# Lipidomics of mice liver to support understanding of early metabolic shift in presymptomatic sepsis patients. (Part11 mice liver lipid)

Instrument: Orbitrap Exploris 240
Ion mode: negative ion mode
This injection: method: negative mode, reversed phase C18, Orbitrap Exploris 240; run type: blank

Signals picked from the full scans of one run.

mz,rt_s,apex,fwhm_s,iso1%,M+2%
233.155,377,4.7e4,9,-,-
784.765,378,2.9e4,14,-,-
702.808,379,3.6e4,32,-,-
309.860,379,2.5e4,19,-,-
344.884,379,2.6e4,19,-,-
690.778,380,3.1e4,23,-,-
260.983,380,2.6e4,12,-,-
650.799,381,3.7e4,17,-,-
367.906,381,3.1e4,10,-,-
572.791,381,2.6e4,7,-,-
452.863,382,3.2e4,11,-,-
530.806,383,2.8e4,7,-,-
362.941,383,2.6e4,4,-,-
630.804,384,3.9e4,7,-,-
253.960,384,2.7e4,27,-,-
530.866,385,3.7e4,50,-,-
340.203,385,2.9e4,7,-,-
322.905,385,2.8e4,21,-,-
916.732,385,2.6e4,5,-,-
476.851,386,3.0e4,8,-,-
424.843,386,2.6e4,18,-,-
690.843,387,3.2e4,8,-,-
706.759,387,3.2e4,13,-,-
656.808,387,3.0e4,7,-,-
525.866,387,2.7e4,11,-,-
568.831,387,2.5e4,8,-,-
528.863,387,4.6e4,43,-,-
444.880,387,2.8e4,6,-,-
212.786,388,2.4e4,5,-,-
590.834,389,3.3e4,14,-,-
329.085,390,2.7e4,10,-,-
739.540,391,4.5e4,8,-,-
836.779,391,3.3e4,45,-,-
452.845,391,2.9e4,13,-,-
764.778,391,2.6e4,8,-,-
870.504,392,4.5e4,9,-,-
496.103,392,3.8e4,7,-,-
790.783,392,3.2e4,11,-,-
509.879,392,3.0e4,16,-,-
324.942,392,2.7e4,11,-,-
938.490,392,2.5e4,3,-,-
598.373,393,4.2e4,5,-,-
780.761,393,3.5e4,27,-,-
557.816,393,2.9e4,18,-,-
676.802,393,2.6e4,9,-,-
578.236,393,5.5e4,5,-,-
271.921,393,5.3e4,14,-,-
246.965,393,5.1e4,15,-,-
239.903,393,4.9e4,30,-,-
225.799,393,4.4e4,27,-,-
349.944,393,4.1e4,44,-,-
275.824,393,4.1e4,6,-,-
231.871,393,3.9e4,13,-,-
616.224,393,3.9e4,25,-,-
227.796,393,3.8e4,9,-,-
220.845,393,3.8e4,11,-,-
416.074,393,3.5e4,57,-,-
433.871,393,3.5e4,23,-,-
535.289,393,2.9e4,13,-,-
504.804,393,2.9e4,7,-,-
306.909,393,2.8e4,33,-,-
293.179,393,2.8e4,46,-,-
333.895,393,2.6e4,11,-,-
391.887,393,2.5e4,10,-,-
324.882,394,3.3e4,26,-,-
774.746,394,2.8e4,10,-,-
310.906,394,2.5e4,7,-,-
444.105,395,2.6e4,16,-,-
216.781,395,3.3e4,55,-,-
495.244,395,2.5e4,19,-,-
230.767,396,2.8e4,4,-,-
336.931,396,2.6e4,5,-,-
389.891,397,4.1e4,19,-,-
217.850,397,2.9e4,12,-,-
414.882,398,3.0e4,9,-,-
328.904,398,2.4e4,7,-,-
503.140,399,3.1e4,19,-,-
312.857,399,3.1e4,35,-,-
612.828,399,2.6e4,11,-,-
560.885,399,3.6e4,5,-,-
590.833,399,3.6e4,5,-,-
225.001,399,2.7e4,9,-,-
696.793,400,5.5e4,13,-,-
582.818,400,3.8e4,39,-,-
440.909,400,2.8e4,31,-,-
656.808,400,2.6e4,6,-,-
320.875,400,2.5e4,20,-,-
473.851,401,2.5e4,4,-,-
500.844,401,3.4e4,27,-,-
520.832,402,3.8e4,44,-,-
706.760,402,3.5e4,14,-,-
284.950,402,3.0e4,26,-,-
452.845,402,2.7e4,31,-,-
366.911,403,3.5e4,34,-,-
427.858,403,3.3e4,31,-,-
344.885,403,3.2e4,17,-,-
424.843,403,2.7e4,19,-,-
541.840,403,2.5e4,7,-,-
299.919,403,2.5e4,15,-,-
452.863,404,3.6e4,13,-,-
